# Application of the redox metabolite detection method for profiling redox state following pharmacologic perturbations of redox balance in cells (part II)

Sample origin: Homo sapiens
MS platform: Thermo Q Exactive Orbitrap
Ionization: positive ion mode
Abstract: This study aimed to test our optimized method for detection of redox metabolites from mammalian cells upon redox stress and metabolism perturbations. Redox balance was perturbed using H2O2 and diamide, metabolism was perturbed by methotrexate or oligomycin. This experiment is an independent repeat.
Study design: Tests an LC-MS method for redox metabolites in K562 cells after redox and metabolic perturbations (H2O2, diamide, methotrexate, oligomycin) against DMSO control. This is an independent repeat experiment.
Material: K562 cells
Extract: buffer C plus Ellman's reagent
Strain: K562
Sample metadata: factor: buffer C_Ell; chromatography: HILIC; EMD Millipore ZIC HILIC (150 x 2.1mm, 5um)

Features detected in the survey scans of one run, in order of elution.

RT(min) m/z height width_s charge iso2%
14.18 219.108 8.8e5 19 - -
14.18 157.108 6.2e5 26 - -
14.18 546.326 2.7e5 22 - -
14.18 114.102 2.6e5 19 - -
14.18 741.415 2.1e5 24 - -
14.18 735.400 2.0e5 15 - -
14.18 709.645 1.7e5 17 - -
14.18 112.087 1.6e5 19 - -
14.18 72.081 1.3e5 22 - -
14.22 621.318 5.4e5 28 - -
14.22 292.197 4.4e5 24 - -
14.22 175.105 4.0e5 28 3 -
14.22 175.136 3.5e5 19 - -
14.22 175.095 3.2e5 6 - -
14.22 235.098 2.8e5 35 - -
14.22 368.195 2.3e5 33 - -
14.22 621.566 2.2e5 13 - -
14.22 621.191 2.2e5 13 - -
14.22 795.428 2.2e5 9 - -
14.22 238.114 2.0e5 41 - -
14.22 547.300 2.0e5 19 - -
14.22 721.409 1.7e5 19 - -
14.22 119.085 1.5e5 272 - -
14.22 126.055 1.4e5 282 - -
14.22 358.184 1.2e5 9 - -
14.25 175.058 6.4e5 24 - -
14.25 175.182 4.9e5 11 - -
14.25 567.306 3.1e5 28 - -
14.25 561.288 3.1e5 24 - -
14.25 179.090 2.5e5 41 - -
14.25 817.408 1.9e5 19 - -
14.25 359.238 1.5e5 24 - -
14.25 583.270 1.1e5 15 - -
14.25 115.086 1.0e5 15 - -
14.25 839.390 8.5e4 11 - -
14.29 714.642 3.6e5 15 - -
14.29 779.517 2.1e5 13 - -
14.29 420.318 2.0e5 427 - -
14.29 179.106 1.5e5 448 - -
14.29 194.117 1.5e5 269 - -
14.29 710.505 1.3e5 9 - -
14.29 421.335 1.1e5 22 - -
14.29 180.074 9.5e4 15 - -
14.29 537.166 8.2e4 214 - -
14.29 175.070 6.1e4 11 - -
14.33 393.194 5.4e5 32 - -
14.33 203.223 2.0e5 144 - -
14.33 659.670 1.2e5 9 - -
14.33 828.253 9.3e4 15 - -
14.36 469.190 2.6e5 20 - -
14.36 621.443 1.9e5 7 - -
14.36 415.176 1.6e5 15 - -
14.36 328.011 1.1e5 290 - -
14.36 409.158 1.1e5 20 - -
14.36 100.112 9.1e4 83 - -
14.36 214.099 8.3e4 57 - -
14.36 125.090 7.6e4 57 - -
14.40 219.082 7.7e5 22 - -
14.40 254.092 2.9e5 39 - -
14.40 714.890 2.3e5 9 - -
14.40 491.171 1.6e5 20 - -
14.40 828.088 1.5e5 9 - -
14.40 195.101 1.2e5 273 - -
14.40 325.143 1.2e5 83 - -
14.40 391.284 1.0e5 11 - -
14.40 513.153 9.9e4 11 - -
14.40 313.075 9.4e4 22 - -
14.40 132.102 8.7e4 206 - -
14.40 276.074 8.6e4 13 - -
14.40 253.058 8.5e4 9 - -
14.40 138.102 7.9e4 81 - -
14.40 251.185 6.1e4 263 - -
14.40 98.984 6.1e4 20 - -
14.40 408.188 5.9e4 9 - -
14.40 113.071 5.0e4 9 - -
14.44 710.219 2.9e5 11 - -
14.44 295.077 2.5e5 28 - -
14.44 136.021 1.4e5 276 - -
14.44 175.134 1.3e5 13 - -
14.44 228.195 1.2e5 201 - -
14.44 241.064 1.1e5 20 - -
14.44 237.080 1.0e5 15 - -
14.44 188.176 1.0e5 79 - -
14.44 237.196 1.0e5 271 - -
14.44 244.190 8.0e4 188 - -
14.44 163.075 7.3e4 269 - -
14.44 355.006 5.8e4 20 - -
14.44 391.052 5.4e4 15 - -
14.44 172.133 5.4e4 247 - -
14.47 317.059 3.1e5 20 - -
14.47 175.180 2.0e5 13 - -
14.47 252.163 1.7e5 22 2 -
14.47 171.138 1.5e5 276 - -
14.47 208.169 1.3e5 267 - -
14.47 333.024 1.0e5 20 - -
14.47 235.047 8.6e4 20 - -
14.47 259.075 8.0e4 20 - -
14.47 169.133 7.7e4 212 - -
14.47 128.070 6.5e4 195 - -
14.47 265.179 6.4e4 103 - -
14.47 278.202 5.8e4 258 - -
14.47 448.363 5.5e4 48 - -
14.47 174.128 5.5e4 254 - -
14.47 393.041 5.3e4 15 - -
14.47 317.047 5.2e4 13 - -
14.47 290.268 5.2e4 234 - -
14.47 314.146 5.0e4 35 - -
14.51 219.174 1.2e5 276 - -
14.51 339.041 1.1e5 22 - -
14.51 341.002 8.6e4 85 - -
14.51 175.089 6.4e4 11 - -
14.51 185.077 5.3e4 35 - -
14.51 132.077 5.0e4 26 - -
14.51 114.055 4.8e4 33 - -
14.54 621.693 7.1e4 13 - -
14.54 372.065 6.6e4 70 - -
14.54 464.372 6.0e4 15 - -
14.54 171.100 5.5e4 9 - -
14.58 119.085 1.3e5 120 - -
14.58 122.096 7.5e4 138 - -
14.58 437.018 6.8e4 15 - -
14.58 238.180 6.4e4 250 - -
14.62 172.152 7.2e4 120 - -
14.62 147.076 6.0e4 94 - -
14.65 659.825 1.5e5 11 - -
14.65 177.039 8.4e4 256 - -
14.65 175.058 7.5e4 9 - -
14.65 282.221 5.8e4 55 - -
14.69 339.344 1.0e5 120 - -
14.69 266.966 9.1e4 92 - -
14.69 779.518 8.4e4 13 - -
14.69 143.107 4.8e4 20 - -
14.76 98.984 6.4e4 249 - -
14.80 827.920 5.6e4 11 - -
14.80 144.927 5.4e4 15 - -
14.80 358.233 4.9e4 9 - -
14.84 175.129 6.7e4 15 - -
14.87 383.399 1.2e5 109 - -
14.87 262.906 1.2e5 112 - -
14.87 621.192 8.0e4 15 - -
14.91 234.185 1.2e5 271 - -
14.95 175.127 1.1e5 13 - -
14.95 155.106 6.6e4 247 - -
14.95 257.153 5.6e4 31 - -
14.95 150.027 4.9e4 177 - -
14.98 146.980 1.2e5 199 - -
14.98 240.142 1.1e5 263 - -
14.98 779.517 9.8e4 7 - -
14.98 175.112 9.2e4 20 - -
14.98 828.088 5.6e4 24 - -
14.98 212.105 5.4e4 24 - -
14.98 201.972 5.0e4 31 - -
15.02 621.568 1.1e5 13 - -
15.02 205.086 9.0e4 258 - -
15.02 779.610 5.9e4 11 - -
15.02 250.188 5.6e4 243 - -
15.06 119.089 1.6e5 269 - -
15.06 226.180 1.3e5 269 - -
15.06 217.950 1.1e5 177 - -
15.06 374.062 5.9e4 228 - -
15.06 172.169 5.5e4 260 - -
15.09 203.006 8.5e4 166 - -
15.13 710.362 1.0e5 13 - -
15.13 82.014 6.3e4 254 - -
15.13 239.932 6.1e4 153 - -
15.13 212.084 6.0e4 63 - -
15.13 827.919 5.5e4 9 - -
15.13 210.196 5.3e4 239 - -
15.13 90.091 5.0e4 28 - -
15.16 142.948 4.0e5 245 - -
15.16 176.923 5.5e4 158 - -
15.24 177.957 7.1e4 173 - -
15.24 220.925 5.7e4 149 - -
15.24 136.931 5.1e4 74 - -
15.31 218.984 1.2e5 171 - -
15.31 621.192 9.6e4 15 - -
15.35 141.091 5.1e4 250 - -
15.42 621.569 9.6e4 20 - -
15.46 714.474 6.6e4 20 3 -
15.46 741.320 5.1e4 9 - -
15.46 284.888 4.9e4 99 - -
15.53 610.183 6.9e4 265 - -
15.53 238.898 6.1e4 162 - -
15.53 212.105 5.2e4 15 - -
15.57 144.065 1.2e5 273 - -
15.57 430.000 9.5e4 20 - -
15.57 659.825 6.4e4 9 - -
15.57 164.067 5.4e4 169 - -
15.57 257.153 5.0e4 31 - -
15.57 174.992 4.9e4 68 - -
15.60 166.107 5.5e4 258 - -
15.64 828.254 5.2e4 22 - -
15.68 125.071 9.9e4 273 - -
15.68 367.005 8.4e4 33 - -
15.71 714.559 1.2e5 7 - -
15.71 139.018 7.4e4 171 - -
15.75 123.040 1.5e5 252 - -
15.75 198.905 8.0e4 177 - -
15.79 538.163 5.1e4 258 - -
15.82 130.933 4.9e4 171 - -
15.89 340.267 1.8e5 265 - -
15.89 212.106 5.7e4 15 - -
15.93 183.078 1.1e5 271 - -
15.93 158.096 8.9e4 273 - -
15.93 714.642 5.9e4 35 - -
15.93 96.957 5.2e4 236 - -
15.93 209.153 4.9e4 116 - -
15.97 128.953 4.4e5 96 - -
15.97 179.990 5.8e4 241 - -
16.04 367.182 1.3e5 79 - -
16.04 828.254 6.8e4 9 - -
16.15 621.568 7.8e4 15 - -
16.15 828.088 6.9e4 20 - -
16.15 714.726 5.2e4 15 - -
16.19 372.065 5.3e4 153 - -
16.26 714.558 5.5e4 15 - -
16.52 151.096 8.6e4 263 - -
16.52 270.148 6.4e4 46 - -
16.52 352.259 5.4e4 24 - -
16.55 709.647 5.5e4 11 - -
16.59 621.568 1.3e5 9 - -
16.59 621.443 1.3e5 22 - -
16.66 120.056 7.2e4 269 - -
16.66 376.891 6.2e4 230 - -
16.66 714.725 6.0e4 9 - -
16.73 284.196 3.3e5 250 - -
16.73 621.192 9.8e4 13 - -
16.73 428.275 8.2e4 219 - -
16.73 220.133 8.0e4 267 - -
16.73 400.243 5.5e4 256 - -
16.77 158.165 8.2e5 120 1 -
16.77 152.047 7.3e5 534 - -
16.77 709.790 1.3e5 37 - -
16.77 297.959 7.3e4 215 - -
16.77 714.558 5.4e4 9 - -
16.81 285.199 5.8e4 138 - -
16.92 119.085 1.2e5 28 - -
17.06 233.967 6.0e4 175 - -
17.10 119.085 1.2e5 83 - -
17.10 714.474 5.3e4 11 - -
17.17 621.192 5.9e4 9 - -
17.21 174.001 6.7e4 140 - -
17.21 154.086 5.8e4 260 - -
17.28 151.112 8.8e4 260 - -
17.28 313.175 8.6e4 265 - -
17.32 621.317 9.2e4 22 - -
17.32 139.018 6.6e4 77 - -
17.32 291.639 6.0e4 138 - -
17.32 212.084 5.5e4 77 - -
17.32 199.990 5.4e4 193 - -
17.32 221.017 5.1e4 162 - -
17.32 282.221 4.8e4 164 - -
17.39 150.112 7.5e4 267 - -
17.43 621.192 6.6e4 15 - -
17.50 458.689 1.2e5 88 2 -
17.50 197.017 1.1e5 191 - -
17.54 714.641 9.3e4 9 - -
17.54 111.092 4.9e4 112 - -
17.57 152.128 5.5e4 210 - -
17.61 143.039 3.4e5 215 - -
17.61 162.929 1.4e5 245 - -
17.61 198.001 1.2e5 215 - -
17.61 273.959 6.8e4 193 - -
17.61 169.122 5.2e4 250 - -
17.61 212.105 5.2e4 9 - -
17.61 374.903 4.9e4 180 - -
17.65 621.442 6.6e4 35 - -
17.76 155.990 5.3e4 116 - -
17.76 111.092 5.1e4 59 - -
17.90 710.219 1.2e5 11 - -
17.90 215.973 5.4e4 153 - -
17.98 212.084 5.7e4 50 - -
17.98 149.117 4.9e4 236 - -
18.01 467.694 5.0e4 79 - -
18.05 274.944 6.0e4 197 - -
18.08 709.790 9.1e4 13 - -
18.08 219.982 8.4e4 158 - -
18.08 212.087 5.1e4 26 - -
18.08 260.879 5.0e4 63 - -
18.12 241.154 1.1e5 269 - -
18.12 212.105 5.6e4 20 - -
18.12 214.939 5.5e4 127 - -
18.16 296.925 1.3e5 158 - -
18.19 157.133 7.1e4 153 - -
18.19 200.950 5.6e4 72 - -
18.23 102.013 7.6e4 190 - -
18.27 119.039 6.9e4 127 - -
18.34 218.948 1.7e5 107 - -
18.34 174.947 6.4e4 134 - -
18.38 120.023 8.1e4 182 - -
18.38 144.927 7.6e4 72 - -
18.38 362.897 7.3e4 61 - -
18.41 128.953 1.2e6 39 - -
18.41 181.939 9.6e4 24 - -
18.45 143.107 6.2e4 225 - -
18.49 164.930 3.1e5 70 - -
18.49 163.133 1.6e5 286 - -
18.49 136.950 9.2e4 230 - -
18.49 709.790 9.2e4 15 - -
18.52 140.971 3.1e5 74 - -
18.52 180.964 2.5e5 35 - -
18.52 202.921 2.5e5 68 - -
18.52 186.912 2.4e5 28 - -
18.52 186.944 1.1e5 46 - -
18.52 306.902 5.8e4 18 - -
18.52 284.920 5.4e4 42 - -
18.52 621.440 5.3e4 11 - -
18.52 242.914 5.0e4 22 - -
18.56 226.904 2.1e5 11 - -
18.56 484.895 2.0e5 28 - -
18.56 268.893 1.7e5 20 - -
18.56 374.856 1.7e5 9 - -
18.56 266.896 1.6e5 13 - -
18.56 308.885 1.5e5 13 - -
18.56 709.932 1.3e5 13 - -
18.56 414.849 1.1e5 11 - -
18.56 332.868 1.1e5 11 - -
18.56 206.943 9.2e4 20 - -
18.56 352.899 8.5e4 11 - -
18.56 312.907 7.6e4 17 - -
18.56 378.904 7.0e4 20 - -
18.56 398.872 6.9e4 9 - -
18.56 292.908 6.5e4 13 - -
18.60 147.168 2.5e5 326 - -
18.60 378.878 1.4e5 13 - -
18.60 484.843 1.2e5 15 - -
18.60 546.794 9.2e4 9 - -
18.60 418.871 9.0e4 11 - -
18.60 652.757 7.3e4 9 - -
18.60 524.836 6.8e4 9 - -
18.60 586.785 6.2e4 11 - -
18.63 498.830 7.8e4 9 - -
18.63 531.816 7.6e4 9 - -
18.70 253.179 5.1e4 9 - -
18.74 582.272 2.0e5 24 - -
18.74 128.945 1.7e5 13 - -
18.74 159.117 1.1e5 489 - -
18.74 217.104 9.2e4 13 - -
18.78 128.948 8.5e5 11 - -
18.78 256.058 1.3e5 11 - -
18.78 919.738 7.8e4 11 - -
18.81 128.992 2.9e5 13 - -
18.81 307.895 9.6e4 4 - -
18.81 128.754 8.4e4 9 - -
18.85 128.969 2.1e5 11 - -
18.85 510.850 2.0e5 21 - -
18.85 317.191 1.5e5 34 - -
18.85 112.112 1.3e5 56 - -
18.88 749.801 8.6e5 19 1 -
18.88 884.792 6.9e5 19 - -
18.88 802.783 6.7e5 19 - -
18.88 274.894 5.2e5 26 - -
18.88 128.914 4.4e5 17 - -
18.88 487.867 3.5e5 23 - -
18.88 170.950 2.8e5 26 - -
18.88 593.330 1.9e5 23 - -
18.88 594.831 1.8e5 13 - -
18.88 75.200 1.2e5 17 - -
18.88 80.085 1.1e5 17 - -
18.88 348.989 1.1e5 15 - -
18.88 80.084 9.3e4 19 - -
18.92 539.846 1.1e6 19 - -
18.92 612.837 1.1e6 19 - -
18.92 466.841 1.0e6 21 - -
18.92 844.774 1.0e6 19 - -
18.92 928.757 9.8e5 19 - -
18.92 466.855 9.1e5 21 - -
18.92 718.801 8.5e5 19 - -
18.92 601.846 8.2e5 23 - -
18.92 685.828 8.1e5 21 - -
18.92 791.792 7.9e5 19 - -
18.92 780.801 7.9e5 19 - -
18.92 687.800 7.2e5 17 - -
18.92 398.884 7.1e5 21 - -
18.92 645.809 7.0e5 19 - -
18.92 813.774 6.6e5 19 - -
18.92 771.782 6.1e5 21 - -
18.92 382.878 5.4e5 15 - -
18.92 727.819 5.3e5 21 - -
18.92 864.782 5.1e5 19 - -
18.92 886.764 4.8e5 17 - -
18.92 709.782 4.8e5 23 - -
18.92 855.764 4.7e5 21 - -
18.92 531.832 3.6e5 21 1 -
18.92 762.764 3.4e5 19 - -
18.92 517.864 3.2e5 19 - -
18.92 837.726 3.1e5 17 - -
18.92 444.873 3.0e5 19 - -
18.92 655.831 3.0e5 17 1 -
18.92 976.664 2.5e5 19 - -
18.92 822.740 2.2e5 19 - -
18.92 624.329 2.2e5 17 - -
18.92 635.319 2.2e5 9 - -
18.92 890.707 2.1e5 11 - -
18.92 666.320 2.0e5 17 - -
18.92 128.942 1.9e5 26 - -
18.92 500.329 1.9e5 17 - -
18.92 119.085 1.8e5 115 - -
18.92 70.754 1.8e5 17 - -
18.92 604.320 1.7e5 19 - -
